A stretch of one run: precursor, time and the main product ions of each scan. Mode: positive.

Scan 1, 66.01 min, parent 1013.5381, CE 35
648.148 | 999
619.502 | 762

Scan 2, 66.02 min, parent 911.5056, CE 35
288.198 | 999
892.250 | 442

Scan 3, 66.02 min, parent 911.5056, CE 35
669.922 | 999
513.405 | 799
663.692 | 346

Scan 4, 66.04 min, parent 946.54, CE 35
599.209 | 999
873.399 | 806
927.238 | 457
780.865 | 215

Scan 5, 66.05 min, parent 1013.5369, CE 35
482.924 | 999

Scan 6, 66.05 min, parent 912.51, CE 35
866.578 | 999
727.623 | 525
442.114 | 262
672.973 | 217
837.315 | 193

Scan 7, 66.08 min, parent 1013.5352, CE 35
959.677 | 999
844.510 | 290
826.893 | 214
940.351 | 131
556.538 | 102

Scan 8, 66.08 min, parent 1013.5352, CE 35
892.849 | 999
404.553 | 508

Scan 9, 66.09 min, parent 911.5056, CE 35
836.698 | 999
537.166 | 708

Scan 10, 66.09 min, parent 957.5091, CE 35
909.705 | 999
802.763 | 976
884.445 | 861
420.023 | 626
437.026 | 362
939.378 | 269
521.428 | 160
545.942 | 142
377.957 | 142
922.169 | 127

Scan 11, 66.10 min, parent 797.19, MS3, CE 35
598.987 | 999
423.339 | 876
441.406 | 671
405.584 | 511
581.395 | 392
617.338 | 375
458.952 | 141
256.923 | 140
599.882 | 135
269.336 | 92

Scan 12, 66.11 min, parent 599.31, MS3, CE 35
423.412 | 999
441.431 | 713
581.483 | 674
219.093 | 163
365.174 | 149
405.341 | 128
273.336 | 105
411.365 | 100
555.126 | 92
506.620 | 89
363.604 | 83
203.024 | 79
451.231 | 74
281.662 | 70

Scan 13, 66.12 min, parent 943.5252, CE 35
797.167 | 999
781.172 | 732
599.464 | 726
798.210 | 706
925.653 | 598
605.194 | 204
908.244 | 184
423.403 | 180
634.858 | 155
728.363 | 148
559.452 | 116
600.501 | 95
442.392 | 66

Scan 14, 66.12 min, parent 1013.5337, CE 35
393.268 | 999
869.345 | 360
303.984 | 282
975.777 | 272
406.991 | 262

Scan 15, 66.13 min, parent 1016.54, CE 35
985.448 | 999
566.066 | 949
851.286 | 276
767.680 | 270
912.181 | 235
678.688 | 230

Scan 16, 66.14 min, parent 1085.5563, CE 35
981.672 | 999
939.126 | 492
1011.453 | 212
1027.102 | 139

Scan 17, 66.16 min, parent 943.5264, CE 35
797.276 | 999
599.290 | 628
617.000 | 399
441.282 | 281
423.334 | 209
781.059 | 142
605.281 | 123
581.376 | 119
634.961 | 113
796.643 | 101
763.051 | 48
924.698 | 30
779.094 | 27
458.891 | 21

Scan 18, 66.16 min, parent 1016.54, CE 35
936.783 | 999
708.326 | 933
972.698 | 366
581.751 | 182
709.372 | 182

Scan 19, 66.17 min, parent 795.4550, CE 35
597.420 | 999
439.274 | 761
421.390 | 338
615.136 | 233
579.362 | 203
761.599 | 95
403.331 | 52
363.167 | 50
381.209 | 37
456.876 | 36
365.184 | 35
786.202 | 32
551.083 | 25
687.333 | 23

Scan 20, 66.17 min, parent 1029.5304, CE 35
993.704 | 999
863.283 | 659
1012.608 | 301

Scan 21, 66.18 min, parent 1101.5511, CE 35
1003.120 | 999
650.338 | 786
629.097 | 740
1064.434 | 548
1082.509 | 334
463.422 | 296
1029.430 | 296

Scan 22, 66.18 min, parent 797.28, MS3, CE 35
382.917 | 999

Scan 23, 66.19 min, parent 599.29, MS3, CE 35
581.553 | 999
423.319 | 780
215.316 | 483
563.617 | 473
294.323 | 384
405.700 | 264
243.320 | 207
311.719 | 171
441.446 | 163
217.222 | 86
233.198 | 74

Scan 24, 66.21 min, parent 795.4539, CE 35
597.303 | 999
439.310 | 671
421.316 | 527
579.464 | 195
615.342 | 82
363.343 | 75
381.370 | 55
403.492 | 52
632.981 | 41
614.682 | 34
551.619 | 22
598.021 | 20
362.421 | 19
407.269 | 15

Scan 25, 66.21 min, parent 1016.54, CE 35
998.752 | 999
451.323 | 367
671.496 | 261
773.059 | 176

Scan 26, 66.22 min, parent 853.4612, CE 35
675.761 | 999
629.102 | 620
773.134 | 605
803.642 | 525
835.850 | 390

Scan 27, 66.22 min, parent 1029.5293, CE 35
1011.268 | 999

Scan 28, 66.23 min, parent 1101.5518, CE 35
695.234 | 999
840.048 | 982
685.930 | 919
693.330 | 919
888.616 | 842
690.265 | 639
673.968 | 281

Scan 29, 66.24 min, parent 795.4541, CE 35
597.412 | 999
439.308 | 692
421.290 | 387
615.304 | 151
579.457 | 139
614.548 | 50
381.348 | 44
403.248 | 27
678.335 | 15
363.303 | 14
245.139 | 14
456.343 | 13
395.996 | 12
777.115 | 11

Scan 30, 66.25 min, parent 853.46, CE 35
423.206 | 999
835.360 | 411
409.311 | 268
581.412 | 258
776.588 | 234
629.415 | 205
436.409 | 173
701.961 | 152
291.240 | 70

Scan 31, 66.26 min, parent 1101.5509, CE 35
1011.110 | 999
1040.700 | 994
575.239 | 779
939.225 | 774
466.410 | 357

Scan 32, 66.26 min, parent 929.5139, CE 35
441.388 | 999
599.279 | 879
866.608 | 663
797.253 | 647
618.513 | 485
432.998 | 327
581.604 | 214

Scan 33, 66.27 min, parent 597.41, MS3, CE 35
579.419 | 999
421.593 | 117
403.400 | 106
561.505 | 86
346.139 | 76
307.114 | 73
381.441 | 52
273.364 | 49
391.037 | 49
377.480 | 48
439.536 | 48
513.387 | 46
282.358 | 45
525.695 | 37

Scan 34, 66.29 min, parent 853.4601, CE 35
815.472 | 999
517.177 | 579
833.865 | 415
775.480 | 234

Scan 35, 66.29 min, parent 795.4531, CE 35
598.354 | 999
440.421 | 475
439.314 | 385
597.422 | 363
580.360 | 296
421.334 | 286
616.166 | 185
615.193 | 136
579.347 | 102
456.958 | 51
633.107 | 26
745.039 | 22
410.161 | 22
363.267 | 15

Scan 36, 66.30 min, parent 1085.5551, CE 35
1023.262 | 999
1030.785 | 258
1074.562 | 181

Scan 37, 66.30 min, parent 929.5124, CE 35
441.231 | 999
599.326 | 212
423.292 | 205
680.840 | 136
747.155 | 128
797.245 | 109
549.109 | 83
634.918 | 63

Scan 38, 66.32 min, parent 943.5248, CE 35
599.440 | 999
797.018 | 762
441.417 | 650
617.296 | 577
779.028 | 385
775.061 | 222
620.982 | 218
466.738 | 200
605.219 | 152
569.035 | 142
797.658 | 124
581.149 | 117
781.086 | 112
309.212 | 106

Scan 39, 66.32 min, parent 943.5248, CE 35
439.289 | 999
866.730 | 580
914.481 | 398
777.177 | 341
926.845 | 184
775.426 | 181
563.090 | 174
805.572 | 143
314.813 | 130
797.392 | 129
530.600 | 124
652.191 | 124
459.534 | 113

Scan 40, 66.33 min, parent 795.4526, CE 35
598.382 | 999
440.407 | 773
597.329 | 423
422.395 | 408
439.427 | 389
580.363 | 387
616.309 | 244
421.316 | 215
279.695 | 76
778.176 | 69
668.518 | 68
483.316 | 59
615.081 | 48
381.463 | 40

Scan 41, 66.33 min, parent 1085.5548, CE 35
529.586 | 999
938.828 | 823
513.175 | 794

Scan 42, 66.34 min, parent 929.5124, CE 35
919.471 | 999
620.790 | 568
417.689 | 289
895.310 | 235
599.160 | 219
616.444 | 147
604.806 | 137
484.134 | 105
485.303 | 87

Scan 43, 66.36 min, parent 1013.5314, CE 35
661.488 | 999

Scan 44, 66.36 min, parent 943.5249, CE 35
799.219 | 999
909.462 | 649
747.568 | 635
821.587 | 634
611.591 | 605
556.459 | 580
749.500 | 566
777.409 | 565
899.616 | 557
441.507 | 471
440.418 | 316
890.304 | 313
371.340 | 267
557.516 | 244

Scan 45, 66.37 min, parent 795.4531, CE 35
598.285 | 999
597.293 | 838
440.434 | 736
439.364 | 455
615.982 | 340
422.209 | 294
421.438 | 290
615.181 | 139
579.952 | 123
778.419 | 68
616.613 | 50
634.279 | 39
404.397 | 38
534.215 | 36

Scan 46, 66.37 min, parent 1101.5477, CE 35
1089.476 | 999
906.280 | 829
920.131 | 287
443.936 | 265
526.857 | 214

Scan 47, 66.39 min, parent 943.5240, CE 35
797.050 | 999
599.332 | 690
617.484 | 477
441.389 | 390
581.546 | 335
819.188 | 288
904.564 | 259
616.710 | 255
634.988 | 245
908.659 | 239
423.120 | 224
775.382 | 178
433.683 | 157
828.012 | 152

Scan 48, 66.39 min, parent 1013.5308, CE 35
670.587 | 999
689.088 | 707
416.726 | 492
845.187 | 479
891.045 | 449
832.890 | 391
656.240 | 305

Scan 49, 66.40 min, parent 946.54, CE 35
874.687 | 999
910.877 | 771
849.683 | 684
599.955 | 683
601.361 | 669

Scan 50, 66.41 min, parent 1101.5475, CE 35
481.579 | 999
561.510 | 700

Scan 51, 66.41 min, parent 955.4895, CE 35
423.415 | 999
909.609 | 566
581.550 | 539
419.444 | 510
816.567 | 477
599.225 | 380
797.353 | 336
798.105 | 318
695.282 | 191
365.204 | 148
892.577 | 110
774.806 | 108
404.986 | 99
363.201 | 97

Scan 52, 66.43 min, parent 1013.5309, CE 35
988.829 | 999
787.513 | 471
934.854 | 445
975.808 | 402
947.496 | 264
922.580 | 247

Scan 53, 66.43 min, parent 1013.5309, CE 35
866.378 | 999
966.880 | 716
856.329 | 235
664.722 | 197
693.490 | 140
784.044 | 112
325.778 | 109

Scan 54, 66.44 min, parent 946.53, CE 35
815.405 | 999
423.481 | 731
610.247 | 728
813.691 | 598
908.355 | 594
910.426 | 476
602.369 | 475
848.974 | 409
576.411 | 341
727.535 | 311

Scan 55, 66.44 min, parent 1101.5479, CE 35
1049.332 | 999

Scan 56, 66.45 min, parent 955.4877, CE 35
423.475 | 999
405.383 | 531
581.305 | 397
760.631 | 304
899.221 | 232
666.471 | 213
880.340 | 150
738.221 | 87

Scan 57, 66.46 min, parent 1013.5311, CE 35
996.227 | 999

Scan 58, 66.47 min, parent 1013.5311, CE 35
527.109 | 999
501.939 | 606
494.278 | 604
364.975 | 528
552.190 | 514
495.146 | 456

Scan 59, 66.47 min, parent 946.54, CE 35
705.995 | 999
800.185 | 927
782.698 | 809
773.519 | 626
616.215 | 244

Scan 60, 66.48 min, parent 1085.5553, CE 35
1067.740 | 999
859.624 | 829
957.871 | 508
1058.242 | 413
917.096 | 248
580.530 | 248
1069.104 | 210
777.373 | 197
706.351 | 146
545.277 | 133

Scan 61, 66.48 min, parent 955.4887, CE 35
581.228 | 999
423.471 | 570
938.043 | 492
856.809 | 161
599.520 | 62
405.343 | 55
757.219 | 46
290.973 | 32
945.701 | 27

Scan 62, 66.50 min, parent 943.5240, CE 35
820.448 | 999
798.385 | 595
797.409 | 336
776.261 | 283
600.704 | 204
909.930 | 196
686.375 | 170
926.514 | 123
552.254 | 115
396.308 | 90

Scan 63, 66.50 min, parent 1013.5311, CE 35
773.643 | 999
996.145 | 568
884.814 | 524
755.429 | 355

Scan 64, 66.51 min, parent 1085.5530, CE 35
1034.112 | 999
935.861 | 578
1006.743 | 362
548.987 | 195
877.408 | 169
491.936 | 152

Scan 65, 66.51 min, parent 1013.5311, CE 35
489.461 | 999
997.906 | 867
1000.960 | 209

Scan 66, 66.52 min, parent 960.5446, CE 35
617.210 | 999
897.948 | 786
528.150 | 785
924.627 | 553
616.515 | 419
718.616 | 391
942.312 | 284
831.397 | 257
816.380 | 230

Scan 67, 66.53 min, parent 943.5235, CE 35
618.234 | 999
923.066 | 772
926.195 | 622
600.352 | 402
410.959 | 179
815.241 | 171
696.237 | 171
424.363 | 126

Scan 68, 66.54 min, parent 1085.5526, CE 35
1058.146 | 999
966.844 | 130

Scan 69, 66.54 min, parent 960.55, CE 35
903.102 | 999
832.159 | 348
407.885 | 315
798.408 | 221
567.189 | 189
573.429 | 143
913.601 | 143

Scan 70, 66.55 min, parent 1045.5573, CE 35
1032.172 | 999
982.508 | 977
1026.938 | 363
914.805 | 165
463.505 | 122
855.581 | 94

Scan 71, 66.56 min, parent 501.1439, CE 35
482.965 | 999
339.019 | 618
320.914 | 578
324.898 | 258
338.257 | 159
303.027 | 154
284.915 | 106
447.191 | 104
320.287 | 99
464.999 | 63
463.385 | 56
208.909 | 47
428.850 | 41
223.076 | 32

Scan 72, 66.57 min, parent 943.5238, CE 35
798.157 | 999
441.125 | 340
581.374 | 290
442.142 | 255
600.099 | 142
510.350 | 139
797.298 | 110
400.087 | 104
272.290 | 90
690.483 | 87
423.462 | 79
424.304 | 66
570.587 | 59

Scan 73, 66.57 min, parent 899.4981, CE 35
748.863 | 999

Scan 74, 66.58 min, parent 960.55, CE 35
798.485 | 999
405.252 | 989
600.289 | 922
636.277 | 751
715.552 | 635
461.427 | 288
582.718 | 264
448.545 | 164

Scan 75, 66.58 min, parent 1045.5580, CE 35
982.462 | 999
861.055 | 612
825.901 | 468
863.252 | 468
970.681 | 378
395.748 | 231
965.016 | 128

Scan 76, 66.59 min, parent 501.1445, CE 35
482.902 | 999
338.853 | 605
320.943 | 493
324.938 | 297
162.942 | 275
302.967 | 121
320.024 | 120
252.920 | 51
438.463 | 51
465.081 | 39
370.682 | 37
463.811 | 35
411.379 | 35
454.736 | 33

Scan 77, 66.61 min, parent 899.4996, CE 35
881.553 | 999
852.289 | 899
863.689 | 581
773.183 | 490
711.674 | 440
880.866 | 376
813.260 | 322
762.289 | 258
643.240 | 220
400.393 | 201
477.759 | 201
325.270 | 140
575.844 | 98

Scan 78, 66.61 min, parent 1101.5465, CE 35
963.340 | 999
396.687 | 403
794.292 | 377
334.973 | 299
370.012 | 189

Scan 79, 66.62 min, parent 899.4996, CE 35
457.493 | 999
733.020 | 836
541.042 | 771
862.708 | 508
881.605 | 470
287.785 | 433
741.686 | 218
527.446 | 217

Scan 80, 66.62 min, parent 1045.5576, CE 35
1009.329 | 999
999.926 | 893
982.203 | 857
434.468 | 531
993.108 | 175

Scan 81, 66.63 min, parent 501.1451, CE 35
320.814 | 999
338.877 | 887
483.092 | 673
324.895 | 343
162.926 | 290
302.982 | 218
465.128 | 196
447.049 | 179
284.950 | 146
482.353 | 120
403.365 | 113
309.880 | 81
305.303 | 81
450.941 | 73

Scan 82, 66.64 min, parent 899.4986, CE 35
865.203 | 999
581.098 | 460
861.193 | 369
880.870 | 293
713.826 | 235
650.364 | 223

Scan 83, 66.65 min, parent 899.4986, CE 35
530.355 | 999
616.332 | 822
881.901 | 414
361.049 | 336
830.214 | 321
723.058 | 287
863.684 | 268
735.074 | 165
472.201 | 158

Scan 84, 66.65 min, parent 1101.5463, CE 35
565.864 | 999
1029.032 | 409

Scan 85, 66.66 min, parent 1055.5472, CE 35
815.431 | 999
1019.388 | 405
429.291 | 189

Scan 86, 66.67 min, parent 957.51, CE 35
425.667 | 999
745.707 | 763

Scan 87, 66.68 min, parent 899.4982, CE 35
440.502 | 999
864.477 | 844

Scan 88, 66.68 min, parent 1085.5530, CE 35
970.658 | 999
807.917 | 381
1049.956 | 379
840.948 | 237
286.078 | 181
523.827 | 123

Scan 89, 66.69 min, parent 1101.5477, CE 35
851.198 | 999
1057.052 | 769
431.260 | 441
1053.079 | 382
1060.061 | 379
898.440 | 235
900.813 | 198
785.584 | 182

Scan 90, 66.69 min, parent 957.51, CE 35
898.292 | 999
914.931 | 665
894.951 | 585
670.093 | 383
723.527 | 362
920.899 | 264
907.315 | 219
566.074 | 175
640.672 | 145

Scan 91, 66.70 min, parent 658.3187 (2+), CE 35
851.104 | 999
544.088 | 977
640.511 | 801
639.759 | 736
585.242 | 618
622.285 | 565
1069.272 | 560
584.547 | 492
996.970 | 470
591.946 | 444
616.856 | 409
576.622 | 402
1026.261 | 387
831.190 | 310

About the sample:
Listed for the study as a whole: food metagenome, blank sample
MS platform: LTQ-FT (Thermo Fisher Scientific)
Run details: organism: food metagenome; food: Tofu
Study: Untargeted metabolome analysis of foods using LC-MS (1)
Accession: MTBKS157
